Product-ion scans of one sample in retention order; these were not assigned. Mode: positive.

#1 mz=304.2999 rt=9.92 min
163.1034;62
212.2390;65
246.2358;47
260.8708;100

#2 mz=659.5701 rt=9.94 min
205.1305;17
247.1369;14
277.1791;16
320.1132;15
333.3283;17
338.7150;17
348.2842;17
361.3233;42
374.3060;14
379.3332;79
380.3341;33
397.3392;40
432.3635;17
530.4466;18
557.4822;22
583.5221;16
597.5383;17
598.5323;18
599.5311;17
601.5392;25
613.5403;15
657.5578;100

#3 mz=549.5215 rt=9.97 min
249.2055;16
251.2322;15
257.1162;17
257.2432;23
262.2213;17
263.2338;14
277.2585;14
293.2829;14
297.3139;23
298.3458;19
317.2797;18
323.1426;19
401.2269;15
445.4102;14
479.2871;15
487.4999;14
513.5086;20
531.5117;100
532.5209;72
533.5045;27
534.5211;19
547.4966;15

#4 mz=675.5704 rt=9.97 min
187.1556;25
267.1785;26
293.2719;24
297.3029;25
361.3260;33
379.3360;52
380.3383;26
397.3313;100
398.3412;30
437.2949;25
501.4760;33
559.4886;38
572.5209;29
573.5194;30
613.5485;27
615.5204;33
639.5910;38
654.5684;31
660.5237;35
671.5903;38
672.5772;75
673.5719;100

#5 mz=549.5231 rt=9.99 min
150.1353;20
238.2201;18
252.2132;15
277.2692;15
298.2709;14
298.3700;14
312.3034;37
338.2928;18
349.3557;13
364.3224;16
366.1497;23
431.3832;16
504.3064;15
511.4749;15
512.5134;18
514.3767;16
531.5134;100
545.3901;14
546.4332;29
547.3058;37
547.4777;15
547.8374;17

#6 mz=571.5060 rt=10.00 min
186.0672;4
231.1406;4
262.2626;5
268.3050;7
279.2418;4
291.1254;6
312.2921;5
313.2729;4
319.2858;7
326.3015;5
405.3360;5
437.4282;4
458.4052;6
463.3025;6
507.5755;4
513.5096;8
533.5194;5
550.5114;5
555.4880;5
568.4526;5
569.4927;14
571.5070;100

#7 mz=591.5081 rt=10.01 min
221.2002;15
250.2229;18
251.2423;12
261.2210;14
268.3007;100
269.3111;23
280.2382;18
291.1873;24
297.2479;24
310.3127;19
313.2729;19
314.3182;23
328.3273;77
329.3218;13
353.2626;15
443.4214;14
572.5341;23
574.5455;14
587.5545;16
588.4851;49
589.4866;77
591.5027;77

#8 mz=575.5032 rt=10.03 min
150.1431;7
207.2173;7
239.2304;9
245.2266;8
268.3018;22
269.3187;13
310.3203;9
313.2790;10
314.2829;6
315.2958;9
324.3125;7
342.3419;11
343.3539;7
464.3063;7
487.4576;7
502.5427;8
514.3857;8
543.4299;7
571.4938;10
572.5068;26
573.4963;28
575.4954;100

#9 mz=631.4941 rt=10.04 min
313.2790;2
314.2901;1
319.2282;7
320.2332;1
321.2384;1
375.2515;1
377.2593;1
612.5343;1
628.5353;2
629.5342;2
631.4946;100

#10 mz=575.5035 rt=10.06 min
177.1258;20
239.2345;13
245.2330;13
267.0952;11
268.3050;100
269.3048;18
305.1800;12
310.3117;11
311.3178;10
313.2729;11
320.2245;10
342.3362;41
343.3328;22
422.1783;10
464.3338;10
475.4015;12
537.5761;10
544.5190;13
566.2062;14
571.5061;17
572.5151;58
573.5049;33

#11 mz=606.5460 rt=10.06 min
170.1629;5
243.2144;6
251.2405;12
268.3044;100
269.3069;20
277.2994;5
278.2487;26
279.2375;29
292.2031;5
293.2896;6
310.3138;6
311.3177;7
313.2713;38
328.3239;33
329.3321;12
353.2698;19
512.4990;5
547.5351;5
588.5337;13
591.5024;85
592.5034;9
606.5494;16

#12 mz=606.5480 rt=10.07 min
183.1399;9
235.2092;13
243.2113;10
251.2457;19
261.2287;11
268.3058;100
269.3041;30
275.2846;12
278.2499;32
279.2436;36
280.2333;10
311.3162;11
313.2761;70
328.3197;34
353.2694;44
545.5272;11
546.5279;10
588.5381;22
589.5478;20
591.4987;95
603.4514;10
606.5467;18

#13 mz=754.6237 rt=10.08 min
150.1353;5
236.1506;45
237.1606;4
456.3605;6
457.3662;7
474.3796;36
475.3846;11
480.3585;4
488.3932;4
498.3842;17
499.3866;12
514.3738;24
515.3830;6
539.4992;4
736.6119;100
737.6129;60
738.6218;23
751.5492;8
751.7209;4
752.6027;60
753.0974;4
754.6158;15

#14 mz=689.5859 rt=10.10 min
279.2368;5
335.2863;4
351.3486;5
361.4081;4
374.3183;4
375.3407;24
376.3390;12
379.3360;7
380.3358;4
393.3486;100
394.3528;42
395.3555;5
397.3419;11
411.3609;45
412.3615;12
452.2706;4
670.5503;5
673.5880;8
674.5898;12
686.6003;8
687.5833;9
689.5812;30

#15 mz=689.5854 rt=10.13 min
155.0802;3
265.2595;3
279.2320;3
280.2402;3
351.3346;2
375.3394;15
376.3389;5
393.3499;100
394.3533;24
395.3578;3
411.3633;27
412.3629;10
413.3578;3
673.6002;5
687.5823;4

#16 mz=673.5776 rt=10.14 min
177.0905;22
193.1217;15
251.1651;9
265.1787;52
337.2387;100
338.2387;20
353.2671;12
354.2697;6
375.3418;17
376.3399;12
393.3506;64
394.3497;21
409.2948;11
411.3603;37
412.3566;7
425.3235;36
426.3428;9
497.3835;33
498.3875;16
670.5330;5
671.5834;16
673.5780;13

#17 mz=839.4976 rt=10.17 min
150.1275;8
270.9902;13
288.9900;6
297.2260;5
301.2065;13
305.1689;7
329.0246;15
333.2414;4
389.2766;4
515.3126;4
583.2569;36
584.2607;11
585.2486;5
644.1496;6
664.0057;4
667.5541;4
741.6356;4
762.4824;5
814.0003;4
835.6028;4
837.4867;27
839.4955;100

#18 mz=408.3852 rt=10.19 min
236.1585;43
278.1989;57
279.1885;43
284.2921;45
326.3475;43
327.6501;19
340.1125;100
342.1243;40
368.3918;55
388.2836;31
405.3874;17
406.2349;17

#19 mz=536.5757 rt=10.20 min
240.2511;4
253.1657;3
268.2945;2
281.3014;4
282.2815;3
284.2964;17
285.2065;3
293.0646;2
299.3034;3
323.3375;3
326.3475;3
340.3644;3
365.1259;4
370.2105;3
388.1832;4
501.5189;3
518.5052;3
532.5481;4
533.3531;5
533.5571;3
534.5209;5
536.5794;100

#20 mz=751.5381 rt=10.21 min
236.1504;7
237.1563;1
239.2459;1
311.2606;1
313.2775;2
314.2779;1
395.2228;1
456.3705;2
474.3776;9
475.3752;4
495.2950;7
496.3016;3
497.3122;11
498.3214;5
499.3343;1
514.3713;5
515.3829;1
736.6145;22
737.6179;3
738.6274;1
748.6245;1
751.5397;100

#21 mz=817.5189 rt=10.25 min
150.1260;26
191.1444;12
226.2533;15
249.0144;20
353.2783;22
354.2790;20
384.2871;14
401.3163;13
404.3869;15
405.3232;16
579.2896;21
589.4861;17
590.4996;16
591.4979;100
592.5040;46
657.5457;16
715.6177;15
751.5354;23
782.6449;13
813.6771;13
815.6442;44
817.5109;28

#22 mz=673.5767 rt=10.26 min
247.2040;20
265.2287;22
294.2334;18
319.2326;18
337.2340;18
349.3155;22
351.3124;18
375.2507;30
389.2263;20
393.3495;35
415.3821;24
417.2550;21
431.3964;20
473.4299;17
489.4018;35
514.1599;18
515.4798;22
613.5543;19
657.5987;19
669.5560;17
670.5894;23
671.5529;100

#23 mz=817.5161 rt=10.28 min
135.0914;15
193.0882;10
230.9856;13
305.2468;12
353.2592;16
407.2119;11
424.3816;10
431.3567;11
579.2885;24
589.4874;23
590.4764;12
591.4979;100
592.5066;82
593.5005;29
627.4977;12
631.4800;13
658.5308;11
662.9221;15
751.5325;11
802.5829;11
813.6472;11
815.6353;72

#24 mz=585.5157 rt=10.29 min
255.2424;62
266.2936;26
276.2672;100
288.2395;50
292.2249;64
295.1964;48
323.2802;33
326.3015;36
340.3241;33
411.3773;34
427.2623;41
433.9688;36
474.4291;48
529.4979;34
533.4311;43
548.5389;31
550.5562;47
558.0150;55
564.4996;53
581.5374;31
583.5273;97
583.8763;79

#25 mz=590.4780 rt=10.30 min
165.1777;1
178.1623;1
249.2156;1
257.1980;1
276.2778;1
279.2418;1
296.2926;2
298.7444;1
310.2960;1
348.2515;6
349.2580;1
366.2727;1
402.9653;1
427.2491;1
529.4854;1
533.4752;1
548.5389;1
555.5151;1
574.5336;1
587.5366;2
588.5231;2
590.4768;100

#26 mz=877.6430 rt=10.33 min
136.1157;5
153.0469;6
160.1214;7
271.1210;7
279.2098;6
298.1168;6
344.2631;5
448.2398;5
485.3629;5
489.8249;5
540.4769;6
601.5208;6
650.3608;5
749.5333;8
758.6675;5
859.3547;6
861.6974;5
862.7029;5
873.6631;6
874.7272;10
875.6611;12
877.6437;100

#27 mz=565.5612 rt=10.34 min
178.9630;15
225.0181;15
251.2442;18
281.2955;30
282.2843;100
283.2788;17
299.3177;17
307.2995;13
309.3271;22
310.3130;72
311.3306;14
312.3307;13
313.2729;24
326.2736;86
327.3368;20
328.3452;31
527.5081;18
545.5328;34
547.5390;17
550.4885;17
562.5352;17
563.3830;16

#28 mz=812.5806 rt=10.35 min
150.1330;100
151.1346;27
165.0876;13
220.9822;9
221.0769;9
236.1585;10
255.2348;9
279.2311;10
346.3479;9
461.3305;10
576.5186;16
589.4816;18
591.4869;21
592.5063;12
724.6445;9
769.6455;10
809.2225;12
809.6373;17
809.9840;9
810.5771;9
810.6143;12
810.6882;19

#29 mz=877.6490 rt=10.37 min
150.1328;11
252.2031;5
253.2063;6
261.2519;6
335.2980;7
344.2040;6
401.2141;6
439.4036;6
445.4237;6
508.2220;7
513.2641;6
544.3904;9
585.3405;6
602.5531;6
621.5081;6
623.3529;6
635.4107;7
792.5736;7
840.5848;6
873.6611;13
875.6964;15
877.6414;100

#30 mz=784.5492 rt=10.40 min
150.1275;56
194.9972;41
310.3015;36
496.2682;30
496.4149;39
514.4094;31
551.3351;49
575.4980;68
607.3791;44
608.4088;29
613.4831;100
614.4827;66
615.4929;39
663.4468;80
762.6180;67
763.6316;31
764.6345;34
765.6430;40
769.4905;56
780.6023;31
781.6072;39
782.6753;42

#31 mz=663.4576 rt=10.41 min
211.9883;10
338.3346;10
379.2801;10
383.1401;10
439.2019;38
440.2091;19
495.2632;100
496.2742;32
497.2713;28
498.2643;9
513.2785;9
551.3320;57
552.3299;36
553.3341;18
603.5377;10
607.3918;67
608.3964;25
609.3896;13
643.5667;11
644.6080;10
660.6033;11
661.4769;11

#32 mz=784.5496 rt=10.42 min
150.1316;34
185.1380;19
195.0061;32
236.1546;18
263.1201;21
283.2536;27
439.1988;25
495.2857;38
590.5649;22
607.3893;25
608.3923;32
613.4841;100
614.4858;54
693.4651;26
709.5378;21
710.4720;20
762.6191;29
763.6357;30
769.5045;48
780.5768;26
781.6675;44
782.6581;39

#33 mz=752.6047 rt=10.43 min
236.1500;56
237.1587;7
239.1951;7
377.3583;6
456.3779;10
474.3807;40
480.3662;10
483.3568;6
484.3794;8
486.3324;10
488.4069;8
498.3725;18
501.3642;6
514.3712;15
515.3833;11
601.3958;10
709.3849;7
732.7837;7
736.6097;100
737.6130;39
749.5583;9
752.6070;93

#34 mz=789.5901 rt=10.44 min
195.0037;6
245.1967;3
349.2723;3
377.2717;3
439.2101;4
458.4189;4
515.4849;3
575.5127;6
598.4855;3
607.3889;7
613.6035;3
614.4828;5
615.4937;11
616.4967;4
617.5166;3
663.4351;3
769.4935;7
770.5082;5
785.6365;7
786.4838;5
787.6000;9
789.5881;100

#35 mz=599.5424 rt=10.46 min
151.1366;8
177.0919;9
238.2102;9
241.1609;8
241.2798;9
270.1248;8
280.2867;11
298.2819;9
335.8936;9
341.3244;14
401.3801;9
459.4157;11
467.4158;10
541.4702;8
578.6050;9
580.5416;19
586.4823;11
589.5932;14
596.3903;9
596.5678;12
597.5161;22
599.5359;100

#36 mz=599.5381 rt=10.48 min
209.1948;9
235.2581;11
273.2559;13
297.2699;8
305.2250;11
309.3365;8
335.2980;7
336.2441;11
375.3180;9
406.3633;8
415.3821;8
430.3247;8
478.4641;10
519.4782;9
536.5397;19
537.5544;8
543.5043;17
575.5731;9
585.5508;15
588.5682;8
597.5277;18
599.5327;100

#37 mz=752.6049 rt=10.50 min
236.1519;50
237.1587;6
398.3846;6
430.4569;6
456.3714;6
466.3552;6
474.3767;23
475.3739;13
475.6517;6
484.3586;13
488.3932;10
489.4057;9
498.3805;19
501.3510;8
514.3867;9
601.5365;6
681.3650;7
715.6978;7
736.6125;90
737.6056;24
738.6082;7
752.6105;100

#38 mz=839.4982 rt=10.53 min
162.1199;4
179.1677;3
182.9760;5
232.1690;4
270.9896;3
301.2175;4
329.0265;16
515.3024;3
571.3447;6
583.2572;29
584.2626;8
585.2520;5
613.6508;4
666.4719;3
687.9032;4
699.0831;4
725.6004;3
755.4369;4
761.3387;3
836.6800;4
837.4799;11
839.4951;100

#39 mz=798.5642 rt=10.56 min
136.1167;100
137.1194;27
150.1275;12
236.1534;26
283.2613;13
285.1419;13
367.2972;11
477.3214;13
495.2726;34
496.4027;12
502.3846;11
514.3904;19
531.3754;13
548.3299;11
551.3398;13
607.3899;15
608.3813;12
663.4724;16
776.6414;39
777.6416;40
795.6772;27
796.6357;37

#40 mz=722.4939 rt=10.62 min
319.2958;2
327.0817;4
333.2821;3
383.1412;16
384.1498;5
439.2074;47
440.2068;17
495.2675;100
496.2697;26
497.2684;7
551.3287;76
552.3327;33
553.3331;4
607.3940;77
608.3969;41
609.3940;8
663.4578;62
664.4600;40
665.4659;9
685.4407;16
686.4424;7
687.4771;2

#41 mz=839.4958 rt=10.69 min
196.9514;2
228.9653;2
249.1854;2
270.9863;6
289.0083;3
301.2185;3
319.2356;1
329.0263;10
338.2928;2
467.4158;1
481.2988;1
523.5105;2
551.1696;1
557.4086;1
583.2537;25
583.4759;1
584.2571;7
585.2627;3
813.5457;2
836.7140;1
837.4876;4
839.4977;100

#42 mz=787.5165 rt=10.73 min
165.0958;21
169.1583;21
195.0126;43
196.0133;31
279.2418;22
297.7867;28
313.2689;32
465.4333;21
495.2701;25
514.4080;41
597.5126;29
613.4781;100
614.4923;25
615.4886;70
616.4879;36
627.5776;33
769.4984;36
769.6473;26
770.5240;25
783.6520;42
785.5242;65
785.6429;47

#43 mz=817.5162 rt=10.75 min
150.1326;9
151.1366;5
198.0981;4
220.8779;4
239.2399;5
313.2753;7
353.2680;14
482.2643;4
530.3820;4
531.5042;4
579.2786;14
587.0073;4
591.4938;100
592.5044;43
593.4957;12
642.5004;4
753.5430;4
769.1151;4
813.6318;6
814.6804;5
815.6462;4
817.5092;34

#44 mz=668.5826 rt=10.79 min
137.1290;8
147.9718;10
150.1334;100
151.1366;5
158.8656;5
196.0133;7
236.1487;6
275.1770;9
296.2267;6
299.0641;6
304.2342;7
335.3330;6
339.3253;6
352.3766;6
366.2595;7
497.3449;6
509.3867;6
620.5867;7
639.5470;7
653.5999;6
655.2469;14
666.6808;17

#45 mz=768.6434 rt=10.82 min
236.1541;57
277.2305;8
343.2703;8
470.3780;12
474.3917;16
488.3913;9
496.3853;11
498.3890;9
499.3798;10
500.3917;8
510.3654;10
512.4004;8
514.3867;11
528.3771;18
529.4005;11
587.4276;8
688.3881;8
750.6265;71
751.6275;42
752.6399;15
766.6194;100
768.6422;9

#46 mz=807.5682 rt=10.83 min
167.1497;7
251.2423;6
269.1200;6
312.3372;6
348.2248;6
352.3168;6
415.3223;8
459.4567;6
465.3783;7
510.5095;6
511.2874;15
551.3156;6
569.3199;10
631.5342;9
733.6813;7
751.5209;6
771.7337;6
789.7070;7
803.6650;6
805.5244;6
805.6713;7
807.5695;100

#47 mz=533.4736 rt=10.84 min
191.0299;11
271.0581;26
281.2480;20
282.2966;6
343.1523;17
366.2107;15
369.8549;27
383.3255;20
417.2550;18
421.2097;10
429.3995;20
446.3524;8
447.4035;9
462.4676;12
481.5086;12
487.2466;11
529.4194;17
530.0062;6
530.5347;27
531.3686;9
531.4878;100
531.9011;10

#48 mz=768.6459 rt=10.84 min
187.1295;10
236.1490;16
238.1557;12
242.1618;12
270.2401;19
348.3437;14
450.4424;13
474.3912;27
488.4002;32
489.3953;14
498.3661;12
512.3933;33
513.4035;22
515.3939;11
527.3387;11
529.3901;11
530.4297;12
750.6279;100
751.6261;33
752.6121;15
765.6497;33
766.6223;95

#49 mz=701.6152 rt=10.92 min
293.2829;13
335.2929;16
361.2264;16
404.3869;23
407.3663;15
421.3725;100
422.3808;26
439.3955;21
511.4749;14
584.6005;13
589.4151;14
605.7965;13
607.4608;15
611.5367;15
641.5845;17
643.6373;12
665.6000;14
684.5968;12
685.6647;20
698.5994;21
699.5931;48
701.6060;46

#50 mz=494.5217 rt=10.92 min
211.0520;59
228.1846;100
251.2019;44
256.2584;100
270.0201;28
271.2890;75
344.2513;66
359.1456;34
377.3831;34
381.2317;91
388.4093;41
436.4289;38
467.3193;38
467.7742;25
491.4487;62
492.4633;66

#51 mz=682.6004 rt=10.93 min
150.1300;100
151.1366;44
179.1080;14
278.1032;18
283.2574;15
296.3584;17
301.3060;15
329.1865;22
331.2251;15
333.2668;15
334.2828;21
345.3090;13
354.3537;14
355.3143;25
372.2247;18
383.3255;12
540.5065;14
611.5997;17
643.6063;13
679.5630;15
679.6837;22
680.6331;14

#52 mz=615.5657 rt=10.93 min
154.1291;24
170.9954;21
279.2312;23
283.2077;16
288.2395;22
296.2597;22
311.3129;18
428.3698;20
475.9715;19
484.0157;19
556.5402;16
557.5332;18
577.5169;18
582.4909;18
596.5128;18
599.5214;19
600.5832;19
611.5112;23
612.6240;16
613.3883;38
613.5485;100
615.5638;73

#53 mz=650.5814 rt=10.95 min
267.2932;7
268.3000;32
269.3083;10
275.2722;8
278.2762;8
306.2742;10
324.2919;61
325.2919;19
326.3169;17
366.3007;9
390.4723;9
402.2618;7
455.4620;8
577.9153;9
578.5648;11
588.5742;13
590.5621;18
599.3341;7
607.5864;9
648.5479;10
648.6554;12
650.5798;100

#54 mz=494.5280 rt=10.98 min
195.1664;2
224.2443;2
242.2569;3
256.2686;4
270.2869;3
279.2312;2
284.2922;3
293.2065;2
312.3260;1
314.3344;1
322.1350;2
327.2694;2
333.2817;2
340.3658;2
344.2158;1
385.3875;2
395.4002;2
461.5633;4
483.8895;3
492.4614;2
492.9760;2
494.5312;100

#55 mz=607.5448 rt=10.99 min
221.2002;14
249.2558;14
266.1896;14
282.2751;17
296.3255;14
296.6767;26
310.3141;26
312.3100;18
330.1239;15
335.2863;14
351.2885;15
365.3182;100
367.1140;16
383.3275;35
569.4417;14
569.5679;15
577.5935;15
587.5732;24
590.5724;25
604.3669;17
604.5263;18
605.5408;23

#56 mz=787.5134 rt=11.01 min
195.0065;62
236.1510;47
261.2313;21
269.2978;20
375.6638;22
489.2467;22
496.3963;23
514.3895;56
571.4970;28
574.5336;20
575.5029;24
613.4786;100
614.4708;41
615.4980;38
616.5022;55
768.6732;19
769.5234;81
771.5252;30
776.6521;19
784.6631;24
785.5674;24
785.6799;22

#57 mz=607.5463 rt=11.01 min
59.9207;39
153.0942;41
161.1474;39
265.2129;29
305.3025;35
309.2973;42
324.2780;32
325.3350;33
327.0273;29
347.2421;35
348.3025;33
365.3158;100
383.3255;72
384.3306;33
530.4613;33
559.3559;38
569.4850;32
587.5709;32
588.5837;44
604.4136;36
604.5157;44
605.5229;31

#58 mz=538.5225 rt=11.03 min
173.1359;5
194.1081;5
240.2711;100
241.2766;11
254.2521;5
256.2614;5
259.2521;5
268.3012;21
269.3037;6
281.3033;5
282.2806;26
283.2886;14
300.2965;14
308.3508;5
310.3127;4
328.3235;5
372.3969;6
415.4341;5
487.7532;6
520.5126;7
522.5315;4
535.5237;8

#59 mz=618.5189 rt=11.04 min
212.9268;17
252.9426;17
268.2215;17
274.9373;24
287.9366;18
290.0129;18
331.9606;32
333.9603;21
349.9672;22
350.2618;18
351.9514;33
413.9759;19
415.9728;20
477.9893;44
497.3591;20
540.0090;100
558.0172;44
562.4659;17
584.5234;16
614.5622;17
615.5654;23
616.5859;23

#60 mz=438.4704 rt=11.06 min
211.0983;45
213.9884;24
214.2123;97
214.8658;38
215.2117;79
256.2584;48
270.2715;45
285.7234;55
369.3892;41
377.3460;86
379.3546;31
404.3612;69
419.3410;48
432.4695;100
435.3509;62
436.1790;45

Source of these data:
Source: Cyanobacteria
Instrument: microTOF LC
Preparation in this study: Crude extracts and 75% and 100% MeOH fractions after C8 chromatography; analysed by LC-MS on a microTOF LC instrument.
Setting: freshwater
Method: microTOF LC
Material: culture extract
Project: Freshwater Cyanobacteria Crudes and Fractions University of Hawaii at Manoa
Tags: Freshwater Cyanobacteria
